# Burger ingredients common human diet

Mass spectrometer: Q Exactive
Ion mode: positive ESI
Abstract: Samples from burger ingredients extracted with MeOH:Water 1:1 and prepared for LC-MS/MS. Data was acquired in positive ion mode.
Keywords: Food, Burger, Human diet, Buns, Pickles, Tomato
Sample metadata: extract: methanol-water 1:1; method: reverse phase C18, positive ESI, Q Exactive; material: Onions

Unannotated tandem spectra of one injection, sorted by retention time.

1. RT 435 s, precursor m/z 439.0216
vs, >60%: 374.980, 397.996. s, 25-60%: 392.992. m, 5-25%: 388.960, 416.005, 344.969, 185.007, 203.082. w, <5%: 356.969, 342.955, 362.979, 290.083, 113.043, 439.024, 137.096, 397.943, 126.931.

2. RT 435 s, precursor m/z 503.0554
vs, >60%: 113.042. m, 5-25%: 163.025, 323.027, 158.994, 145.014, 142.999, 129.037, 111.026, 235.028, 101.042, 161.009, 112.034, 413.040. w, <5%: 97.065, 114.050, 69.070, 131.053, 192.982, 144.006, 174.971, 58.996, 324.035, 194.998, 99.026, 130.999, 305.016.

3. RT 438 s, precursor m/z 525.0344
vs, >60%: 185.007. s, 25-60%: 345.009, 257.009. m, 5-25%: 435.021, 151.019, 346.016, 91.888, 113.042, 216.978, 111.995. w, <5%: 207.245, 55.069, 104.907, 122.129.

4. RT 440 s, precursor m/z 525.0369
vs, >60%: 185.007. s, 25-60%: 345.009. m, 5-25%: 257.010, 435.020, 346.017, 151.019, 111.995. w, <5%: 347.024, 113.042, 183.999, 216.978, 169.029, 215.969, 152.027, 142.998, 91.886.

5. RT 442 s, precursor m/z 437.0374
vs, >60%: 185.007. s, 25-60%: 111.995, 273.005. m, 5-25%: 347.025, 182.991, 183.999, 201.001. w, <5%: 113.042, 257.009, 122.107, 92.005.

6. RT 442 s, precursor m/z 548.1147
vs, >60%: 113.042. s, 25-60%: 323.027. m, 5-25%: 413.041, 163.025, 145.015, 129.037, 235.029, 158.994, 111.027, 142.998, 324.035, 131.053, 161.009, 226.969. w, <5%: 69.070, 112.035, 101.042, 144.006, 130.998, 215.056, 130.045, 153.054, 193.989, 194.997, 177.994, 114.050, 97.065, 174.971, 99.027.

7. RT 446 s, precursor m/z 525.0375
vs, >60%: 185.007, 345.009. s, 25-60%: 257.010. m, 5-25%: 151.019, 435.022, 346.017, 111.995. w, <5%: 347.025, 184.000, 215.971, 152.027, 91.888, 104.983, 216.980, 95.013, 203.017.

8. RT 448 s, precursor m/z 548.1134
vs, >60%: 113.042. s, 25-60%: 323.027, 163.025. m, 5-25%: 158.994, 413.041, 142.999, 145.014, 235.029, 129.037, 111.027, 161.009. w, <5%: 192.981, 324.035, 305.016, 101.042, 144.006, 112.035, 130.999, 174.971, 97.065, 114.050, 131.053, 226.970.

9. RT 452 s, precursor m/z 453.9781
vs, >60%: 162.059. s, 25-60%: 145.032. m, 5-25%: 147.030, 104.983, 136.955, 58.066, 160.043, 113.042, 210.973, 194.031, 73.011, 116.053, 208.976, 257.975, 168.927, 115.058. w, <5%: 99.026, 331.992, 179.002, 118.999, 120.012, 226.003, 151.983, 102.967, 116.984, 192.015, 88.039, 152.992, 105.001, 300.021, 122.027, 193.023, 200.900, 76.022, 91.021.

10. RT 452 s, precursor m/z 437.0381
vs, >60%: 185.007. s, 25-60%: 273.005, 111.995, 347.024, 182.991. m, 5-25%: 183.999, 257.010, 190.072, 151.021. w, <5%: 58.917.

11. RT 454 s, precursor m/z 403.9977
vs, >60%: 162.059. s, 25-60%: 145.032. m, 5-25%: 113.042, 58.066, 116.053, 75.027, 122.027, 73.011. w, <5%: 104.983, 105.001, 55.018, 99.026, 194.031, 76.022, 115.058, 86.990, 74.097.

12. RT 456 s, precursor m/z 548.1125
vs, >60%: 323.027, 113.042. s, 25-60%: 158.994. m, 5-25%: 142.998, 163.025, 413.040, 145.014, 111.027, 161.009, 129.037, 112.034. w, <5%: 144.006, 130.999, 192.981, 323.065, 91.887, 101.042, 58.996, 194.997, 99.027, 97.065, 199.166.

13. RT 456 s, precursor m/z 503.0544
vs, >60%: 113.042, 323.026. m, 5-25%: 158.994, 163.025, 142.999, 111.026, 145.014, 161.009, 101.042, 129.037, 112.034, 130.998, 144.006. w, <5%: 72.081, 413.038, 99.026, 89.107, 269.175, 194.997, 69.070, 174.971, 192.981, 104.983, 463.425, 322.987, 235.028, 347.323, 114.050, 387.939, 97.065.

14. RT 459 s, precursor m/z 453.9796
vs, >60%: 162.059. s, 25-60%: 145.032. m, 5-25%: 104.983, 136.955, 147.030, 58.066, 113.042, 73.011, 160.043, 194.031, 210.974, 116.053, 118.999, 208.976, 179.002, 300.021. w, <5%: 99.027, 122.027, 331.993, 168.928, 115.058, 102.967, 76.022, 257.975, 226.004, 120.012, 200.899, 192.016, 264.727, 151.984, 116.983, 55.055, 58.996, 130.999.

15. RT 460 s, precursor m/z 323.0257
vs, >60%: 144.007, 111.026. s, 25-60%: 192.979, 128.980, 323.025. m, 5-25%: 142.999, 161.009, 145.014, 217.018, 112.034, 99.026, 104.983, 160.001, 113.042, 174.971, 118.960, 153.035, 127.021, 234.021, 129.037, 128.029. w, <5%: 158.993, 130.998, 308.037, 189.780, 157.164, 85.028, 135.151, 65.044, 74.918.

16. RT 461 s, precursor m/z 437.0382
vs, >60%: 185.007, 273.005. s, 25-60%: 182.991, 347.024, 111.995, 183.999. m, 5-25%: 113.042, 257.009, 201.000. w, <5%: 96.034.

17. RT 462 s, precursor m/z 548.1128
vs, >60%: 323.027, 113.042. m, 5-25%: 158.994, 142.999, 413.041, 163.025, 161.009, 129.037, 111.026, 145.014, 112.034, 130.998. w, <5%: 144.006, 101.042, 194.996, 58.996, 323.065.

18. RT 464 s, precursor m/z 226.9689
vs, >60%: 113.042. s, 25-60%: 226.969. m, 5-25%: 147.030, 209.154, 163.025. w, <5%: 112.034, 131.053, 114.050, 145.014, 161.009, 69.070.

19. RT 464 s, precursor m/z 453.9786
vs, >60%: 162.059. s, 25-60%: 145.032. m, 5-25%: 136.955, 104.983, 147.030, 58.066, 113.042, 194.031, 179.002, 160.043, 73.011, 116.053, 210.974, 118.998, 115.058, 145.015, 208.976. w, <5%: 331.994, 122.027, 226.003, 168.927, 116.983, 257.974, 102.967, 99.026, 200.900, 120.012, 138.971, 227.011, 130.998, 300.020, 151.984.

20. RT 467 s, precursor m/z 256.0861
vs, >60%: 167.086. s, 25-60%: 104.983, 147.030. m, 5-25%: 137.009, 73.011. w, <5%: 101.042, 83.086, 113.043, 87.027, 215.017, 165.070.

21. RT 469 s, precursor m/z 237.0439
vs, >60%: 113.042. s, 25-60%: 112.034, 142.999. m, 5-25%: 111.026, 161.009, 163.025, 131.053, 101.042, 237.044, 129.037, 73.011, 130.045. w, <5%: 213.923, 172.978, 115.022, 99.026, 118.998, 97.011, 192.066, 97.065, 67.055, 96.057, 58.995, 144.006, 69.070.

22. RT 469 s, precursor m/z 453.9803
vs, >60%: 162.059. s, 25-60%: 145.032. m, 5-25%: 136.955, 104.983, 147.030, 58.066, 113.042, 116.053, 73.011, 210.974, 194.031, 179.002, 160.043, 115.058, 208.976, 226.003, 331.994, 300.021, 118.999. w, <5%: 122.027, 168.927, 99.027, 116.983, 200.899, 102.967, 120.011, 83.086, 138.971, 151.984, 122.993, 257.976, 227.011, 58.996, 88.040, 55.018, 146.022.

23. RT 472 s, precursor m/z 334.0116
vs, >60%: 117.073. s, 25-60%: 162.059. m, 5-25%: 145.032, 104.983, 115.058, 58.066, 73.011, 75.027. w, <5%: 138.971, 116.053, 136.955, 81.070.

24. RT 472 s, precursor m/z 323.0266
vs, >60%: 111.026. m, 5-25%: 174.971, 144.006. w, <5%: 142.999, 145.014, 112.034, 129.037.

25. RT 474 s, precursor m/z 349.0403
vs, >60%: 111.996. m, 5-25%: 201.002, 113.003. w, <5%: 185.007, 349.038, 275.022.

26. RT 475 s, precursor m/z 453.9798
vs, >60%: 162.059. s, 25-60%: 145.032. m, 5-25%: 136.955, 104.983, 58.066, 113.042, 147.030, 210.974, 116.053, 160.043, 73.011, 179.002, 118.999, 145.015, 194.031, 115.058, 208.976, 116.983, 168.928, 226.004, 102.968, 300.023. w, <5%: 200.900, 331.996, 76.022, 99.027, 120.012, 122.028, 122.994, 192.015, 257.976, 83.086, 453.977, 138.971, 114.038, 130.999.

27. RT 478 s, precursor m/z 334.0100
vs, >60%: 117.073. s, 25-60%: 162.059. m, 5-25%: 145.032, 104.983. w, <5%: 75.027, 58.066, 136.955, 138.970, 73.011, 116.053.

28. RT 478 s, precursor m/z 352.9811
vs, >60%: 185.007. m, 5-25%: 111.996, 352.982, 262.967. w, <5%: 91.889, 271.282.

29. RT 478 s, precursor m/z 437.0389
vs, >60%: 259.026, 216.979. s, 25-60%: 185.007, 153.035, 306.993. m, 5-25%: 437.039, 347.026, 111.996, 348.032, 217.986, 113.042, 186.017, 129.037, 325.175, 273.339. w, <5%: 72.047.

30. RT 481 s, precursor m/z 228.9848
vs, >60%: 73.011. s, 25-60%: 106.999. m, 5-25%: 104.983, 78.967, 118.999, 91.022, 113.042, 179.002, 122.993. w, <5%: 80.947, 163.941, 138.971, 109.101, 83.086, 164.942, 147.117, 75.027, 96.924, 115.058.

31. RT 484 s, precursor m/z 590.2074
vs, >60%: 347.025, 185.007. s, 25-60%: 266.173, 257.011. m, 5-25%: 111.996, 347.066, 169.029. w, <5%: 409.941, 511.046, 134.065, 140.013, 57.069, 65.932, 61.010.

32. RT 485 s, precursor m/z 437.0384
vs, >60%: 259.026. s, 25-60%: 185.007, 216.979, 153.035, 306.993, 437.038. m, 5-25%: 348.033, 347.026, 111.996, 217.987, 113.042, 186.016, 144.976, 91.889, 275.020. w, <5%: 259.053, 131.053, 152.027, 381.993, 287.921, 82.966, 145.015, 131.123.

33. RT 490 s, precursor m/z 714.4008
vs, >60%: 267.068. s, 25-60%: 367.157, 385.167, 349.146. m, 5-25%: 245.047, 285.079, 266.059, 284.070, 366.150, 384.169, 348.142, 271.064. w, <5%: 332.145, 91.890, 478.204, 165.971, 227.037, 229.052, 259.063, 72.938, 438.170, 398.141, 350.156, 275.057, 222.069, 90.948, 332.655, 170.940, 330.127, 164.090.

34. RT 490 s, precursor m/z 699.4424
vs, >60%: 369.199. m, 5-25%: 387.207, 353.231, 269.107, 351.187, 91.889. w, <5%: 229.075, 333.173, 251.096, 449.056.

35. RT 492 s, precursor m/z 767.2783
vs, >60%: 259.026, 437.039, 216.979. s, 25-60%: 185.007, 306.993, 347.025, 348.032, 153.035. m, 5-25%: 353.229, 111.995, 217.986. w, <5%: 144.975, 169.030, 259.054, 275.020, 186.015, 152.027, 653.597.

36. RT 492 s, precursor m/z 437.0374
vs, >60%: 259.026, 216.979, 185.007. s, 25-60%: 153.035, 347.024, 306.993. m, 5-25%: 437.039, 348.032, 111.995, 217.986, 169.029, 144.975, 186.015. w, <5%: 275.020, 106.050, 113.042, 131.053, 152.027, 291.970.

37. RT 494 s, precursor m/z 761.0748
vs, >60%: 185.007, 259.026, 216.979, 347.024, 437.038. s, 25-60%: 153.035. m, 5-25%: 306.993, 348.035, 111.996, 217.986, 257.010, 186.015. w, <5%: 194.075, 275.020, 474.534, 169.029, 504.382, 81.002, 144.975, 72.088, 191.055.

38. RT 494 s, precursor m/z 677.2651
vs, >60%: 353.230, 185.007, 347.024. s, 25-60%: 257.010. m, 5-25%: 111.996. w, <5%: 153.035, 203.018, 258.017.

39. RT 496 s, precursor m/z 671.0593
vs, >60%: 185.007, 347.024. s, 25-60%: 257.010. m, 5-25%: 111.996. w, <5%: 258.019, 203.017.

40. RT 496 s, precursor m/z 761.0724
vs, >60%: 185.007, 259.026, 347.024, 437.039. s, 25-60%: 216.979, 153.035. m, 5-25%: 306.994, 348.033, 217.986, 111.996, 257.010, 91.888. w, <5%: 144.975, 187.022, 730.175, 318.972, 622.176, 565.571, 113.042, 169.029, 404.927, 456.910, 110.040, 70.960, 82.917, 100.899, 55.897, 437.097.
